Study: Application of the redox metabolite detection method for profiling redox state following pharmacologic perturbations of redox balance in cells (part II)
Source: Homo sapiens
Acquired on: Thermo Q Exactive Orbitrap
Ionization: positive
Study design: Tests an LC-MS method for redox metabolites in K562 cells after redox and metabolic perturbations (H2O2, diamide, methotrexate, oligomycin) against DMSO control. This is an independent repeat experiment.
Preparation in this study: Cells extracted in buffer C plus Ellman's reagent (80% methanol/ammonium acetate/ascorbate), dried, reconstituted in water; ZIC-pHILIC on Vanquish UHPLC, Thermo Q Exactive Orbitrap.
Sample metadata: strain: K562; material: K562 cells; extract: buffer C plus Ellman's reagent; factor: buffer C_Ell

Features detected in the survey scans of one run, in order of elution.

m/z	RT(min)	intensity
467.996	11.72	2.1e5
706.368	11.72	1.4e5
712.077	11.72	5.4e4
371.264	11.72	5.2e4
245.947	11.72	4.7e4
234.077	11.75	2.8e5
201.984	11.75	2.8e5
617.822	11.75	2.0e5
618.198	11.75	1.8e5
212.105	11.75	7.1e4
164.128	11.75	6.7e4
136.931	11.75	4.7e4
489.979	11.75	4.6e4
663.453	11.75	4.6e4
613.158	11.79	1.1e6
168.989	11.79	3.8e5
238.038	11.79	2.9e5
212.953	11.79	2.8e5
635.140	11.79	2.7e5
190.971	11.79	2.3e5
150.979	11.79	1.8e5
129.138	11.79	1.6e5
332.912	11.79	8.7e4
309.165	11.79	8.6e4
180.086	11.79	8.5e4
489.964	11.79	6.3e4
657.123	11.79	6.1e4
275.934	11.79	6.0e4
173.103	11.79	5.4e4
192.005	11.79	5.4e4
217.950	11.79	5.1e4
128.953	11.79	5.1e4
310.310	11.79	4.7e4
307.083	11.83	3.6e5
454.096	11.83	3.2e5
706.082	11.83	2.1e5
619.166	11.83	1.4e5
706.225	11.83	1.3e5
476.078	11.83	7.4e4
203.006	11.83	6.7e4
310.086	11.83	5.5e4
143.039	11.83	5.4e4
384.402	11.83	5.1e4
248.076	11.83	5.0e4
72.081	11.83	4.8e4
277.102	11.86	3.3e5
590.089	11.86	2.6e5
147.113	11.86	2.5e5
466.013	11.86	9.5e4
612.070	11.86	8.8e4
259.092	11.86	8.6e4
129.102	11.86	6.9e4
112.112	11.86	5.3e4
261.242	11.86	4.8e4
618.323	11.90	1.3e5
298.187	11.90	1.0e5
285.069	11.94	8.2e4
626.902	11.97	1.5e5
212.104	11.97	1.1e5
702.897	11.97	9.9e4
271.053	11.97	9.3e4
282.221	11.97	4.9e4
245.076	12.01	5.6e5
528.941	12.01	4.4e5
604.921	12.01	3.1e5
563.948	12.01	2.8e5
620.898	12.01	1.5e5
522.922	12.01	1.4e5
540.933	12.01	8.2e4
253.102	12.01	6.0e4
724.875	12.01	5.6e4
474.378	12.01	5.2e4
506.943	12.05	1.0e6
249.071	12.05	8.3e5
284.196	12.05	6.2e5
547.971	12.05	5.0e5
524.955	12.05	2.5e5
214.099	12.05	1.7e5
499.002	12.05	8.9e4
220.133	12.05	7.0e4
532.384	12.05	5.3e4
285.182	12.05	4.6e4
259.021	12.08	7.6e5
444.031	12.08	7.1e5
194.084	12.08	4.3e5
523.971	12.08	3.4e5
621.938	12.08	3.1e5
142.938	12.08	2.6e5
277.031	12.08	2.5e5
968.942	12.08	2.3e5
322.089	12.08	1.8e5
299.013	12.08	1.8e5
990.918	12.08	1.8e5
212.105	12.08	1.4e5
234.185	12.08	1.4e5
262.887	12.08	1.4e5
530.033	12.08	1.3e5
288.084	12.08	1.2e5
642.871	12.08	1.2e5
97.029	12.08	1.1e5
140.995	12.08	1.0e5
204.087	12.08	1.0e5
648.889	12.08	9.7e4
184.082	12.08	8.9e4
97.027	12.08	8.3e4
215.094	12.08	7.7e4
505.069	12.08	7.3e4
278.202	12.08	6.5e4
761.586	12.08	5.4e4
149.117	12.08	5.1e4
310.008	12.12	6.3e5
292.982	12.12	4.0e5
243.026	12.12	2.6e5
338.039	12.12	2.3e5
225.016	12.12	2.0e5
176.994	12.12	1.7e5
137.983	12.12	1.7e5
405.009	12.12	1.6e5
212.043	12.12	1.5e5
422.035	12.12	1.3e5
314.963	12.12	1.3e5
417.969	12.12	1.3e5
637.915	12.12	1.3e5
218.974	12.12	9.2e4
414.006	12.12	8.8e4
623.936	12.12	6.9e4
190.034	12.12	6.2e4
426.990	12.12	5.9e4
208.045	12.12	5.9e4
225.071	12.12	5.7e4
133.061	12.12	5.4e4
194.154	12.12	4.9e4
213.015	12.12	4.7e4
193.034	12.15	3.0e5
264.071	12.15	2.2e5
127.039	12.15	1.9e5
175.023	12.15	1.8e5
147.029	12.15	1.8e5
368.050	12.15	1.7e5
129.018	12.15	1.4e5
340.019	12.15	1.4e5
207.005	12.15	1.3e5
152.056	12.15	1.0e5
205.086	12.15	8.5e4
109.028	12.15	7.8e4
723.928	12.15	7.6e4
724.216	12.15	7.1e4
123.117	12.15	5.1e4
202.997	12.15	4.8e4
210.061	12.19	1.1e6
386.060	12.19	4.9e5
824.970	12.19	2.8e5
238.092	12.19	2.6e5
846.949	12.19	2.2e5
139.002	12.19	1.7e5
212.087	12.19	1.2e5
868.931	12.19	1.2e5
400.969	12.19	8.8e4
862.917	12.19	6.5e4
384.076	12.19	5.1e4
172.097	12.19	4.8e4
482.934	12.23	2.1e5
378.959	12.23	1.1e5
364.202	12.23	1.0e5
340.062	12.23	9.5e4
297.056	12.23	9.4e4
320.061	12.23	6.1e4
602.884	12.23	5.9e4
309.128	12.23	5.8e4
141.091	12.23	5.0e4
702.980	12.26	2.0e5
680.998	12.26	1.8e5
621.819	12.26	1.6e5
256.030	12.26	1.4e5
130.086	12.26	1.2e5
724.962	12.26	9.0e4
215.016	12.30	1.1e6
617.697	12.30	7.7e4
993.704	12.30	6.7e4
440.962	12.30	5.5e4
372.065	12.30	4.6e4
339.263	12.34	8.6e5
621.318	12.34	6.7e5
621.192	12.34	5.4e5
606.084	12.34	4.6e5
710.506	12.34	2.8e5
823.986	12.34	1.1e5
706.082	12.34	8.4e4
257.153	12.34	8.2e4
372.034	12.34	6.4e4
374.062	12.34	6.0e4
464.081	12.34	5.3e4
365.206	12.34	4.9e4
710.077	12.37	9.1e5
621.443	12.37	6.1e5
191.164	12.37	1.3e5
845.965	12.37	1.2e5
603.938	12.37	9.9e4
628.066	12.37	8.5e4
150.112	12.37	7.3e4
867.948	12.37	5.3e4
90.091	12.37	5.2e4
546.987	12.37	5.2e4
144.138	12.37	4.8e4
178.122	12.37	4.7e4
142.123	12.37	4.6e4
505.960	12.41	4.7e5
505.974	12.41	3.9e5
710.649	12.41	1.2e5
112.050	12.41	9.5e4
522.987	12.41	5.4e4
543.920	12.41	4.9e4
709.790	12.44	6.9e5
621.569	12.44	4.9e5
191.139	12.44	1.9e5
371.013	12.44	1.6e5
521.938	12.44	1.5e5
527.956	12.44	1.1e5
404.025	12.44	7.1e4
617.821	12.44	6.8e4
527.941	12.44	6.3e4
128.070	12.44	5.9e4
369.249	12.48	1.1e6
306.092	12.48	2.9e5
621.694	12.48	2.8e5
709.647	12.48	2.6e5
621.067	12.48	2.3e5
353.003	12.48	2.2e5
616.080	12.48	1.9e5
617.063	12.48	9.9e4
328.074	12.48	8.8e4
250.188	12.48	6.4e4
238.180	12.48	6.3e4
221.149	12.48	6.1e4
625.920	12.48	6.1e4
163.108	12.48	5.9e4
638.063	12.48	5.6e4
114.055	12.48	4.9e4
744.495	12.48	4.6e4
710.363	12.52	4.4e5
155.079	12.52	2.9e5
70.065	12.52	2.8e5
185.128	12.52	1.8e5
495.075	12.52	1.7e5
177.061	12.52	1.1e5
517.057	12.52	8.8e4
275.037	12.52	8.4e4
744.588	12.52	6.4e4
172.169	12.52	5.8e4
157.170	12.52	4.7e4
101.060	12.52	4.7e4
709.934	12.55	1.2e6
710.220	12.55	7.8e5
344.184	12.55	2.9e5
265.179	12.55	5.9e4
712.219	12.55	4.9e4
828.590	12.59	2.2e5
392.995	12.59	8.6e4
172.133	12.59	5.9e4
212.105	12.59	5.5e4
223.063	12.59	4.6e4
357.249	12.63	5.0e5
827.921	12.63	3.8e5
828.422	12.63	2.9e5
827.754	12.63	1.5e5
831.750	12.63	6.0e4
174.128	12.63	4.9e4
424.101	12.66	1.0e6
239.138	12.66	1.0e6
446.083	12.66	1.6e5
236.998	12.66	1.4e5
270.148	12.66	9.4e4
179.128	12.66	8.1e4
235.080	12.66	6.8e4
538.163	12.66	6.1e4
145.049	12.66	5.4e4
383.217	12.66	5.1e4
189.134	12.70	5.4e5
828.088	12.70	5.0e5
384.966	12.70	3.3e5
120.055	12.70	6.5e4
155.106	12.70	6.4e4
993.305	12.70	6.0e4
401.024	12.70	5.7e4
440.267	12.70	5.5e4
177.091	12.70	5.2e4
193.133	12.70	5.1e4
216.019	12.70	4.9e4
619.914	12.70	4.6e4
320.000	12.73	3.4e5
296.985	12.73	1.5e5
313.143	12.73	1.4e5
181.990	12.73	1.3e5
406.948	12.73	1.3e5
383.013	12.73	8.9e4
993.503	12.73	8.3e4
382.955	12.73	5.9e4
141.091	12.73	4.7e4
299.013	12.73	4.7e4
144.102	12.77	5.3e5
142.948	12.77	5.0e5
206.055	12.77	3.2e5
442.958	12.77	2.9e5
278.974	12.77	2.2e5
477.968	12.77	1.8e5
499.950	12.77	1.4e5
304.023	12.77	1.4e5
259.938	12.77	1.0e5
436.941	12.77	1.0e5
398.933	12.77	9.5e4
458.921	12.77	9.4e4
483.973	12.77	9.3e4
360.973	12.77	8.2e4
284.991	12.77	8.0e4
176.961	12.77	7.8e4
454.952	12.77	7.5e4
638.972	12.77	6.9e4
406.145	12.77	6.7e4
300.891	12.77	5.5e4
455.052	12.77	5.2e4
282.221	12.77	5.0e4
178.122	12.77	4.6e4
464.940	12.81	2.6e5
376.951	12.81	1.7e5
262.906	12.81	1.3e5
220.925	12.81	8.5e4
578.882	12.81	6.5e4
476.934	12.81	6.1e4
193.094	12.81	6.1e4
353.935	12.81	5.0e4
455.884	12.81	4.7e4
129.138	12.84	4.6e5
183.110	12.84	1.0e5
316.188	12.84	9.0e4
345.049	12.84	7.8e4
154.086	12.84	7.3e4
679.898	12.84	6.9e4
147.162	12.84	5.7e4
234.077	12.88	9.5e5
160.076	12.88	5.2e5
130.086	12.88	4.4e5
147.168	12.88	3.2e5
988.584	12.88	2.8e5
988.702	12.88	2.5e5
988.761	12.88	2.3e5
363.923	12.88	1.7e5
933.941	12.88	1.6e5
243.157	12.88	1.5e5
988.820	12.88	1.3e5
177.102	12.88	1.0e5
250.050	12.88	8.1e4
232.042	12.88	7.9e4
372.215	12.88	6.5e4
322.034	12.88	6.5e4
884.733	12.88	5.8e4
203.052	12.88	5.2e4
933.720	12.92	2.5e5
988.526	12.92	2.4e5
175.144	12.92	1.9e5
988.408	12.92	1.2e5
313.175	12.92	1.2e5
261.120	12.92	8.0e4
335.924	12.92	4.9e4
409.183	12.92	4.8e4
236.072	12.92	4.7e4
933.776	12.95	3.1e5
933.607	12.95	1.5e5
988.465	12.95	1.1e5
319.161	12.95	6.0e4
625.004	12.99	2.8e5
933.664	12.99	2.0e5
933.886	12.99	1.7e5
884.577	12.99	1.3e5
710.650	12.99	6.1e4
285.199	12.99	6.1e4
618.988	12.99	5.8e4
212.105	12.99	5.5e4
318.966	12.99	5.5e4
422.035	13.02	3.2e5
581.041	13.02	2.0e5
598.067	13.06	9.0e5
603.023	13.06	6.7e5
545.965	13.06	1.7e5
223.063	13.06	6.1e4
646.986	13.06	5.0e4
545.980	13.10	4.7e5
563.977	13.10	3.3e5
561.944	13.10	2.6e5
567.962	13.10	1.9e5
643.943	13.10	1.2e5
586.993	13.10	9.9e4
665.925	13.10	7.9e4
585.959	13.10	6.0e4
448.363	13.10	5.0e4
562.993	13.10	5.0e4
358.233	13.10	5.0e4
681.901	13.10	5.0e4
152.056	13.13	1.2e5
583.926	13.13	1.2e5
444.031	13.13	8.6e4
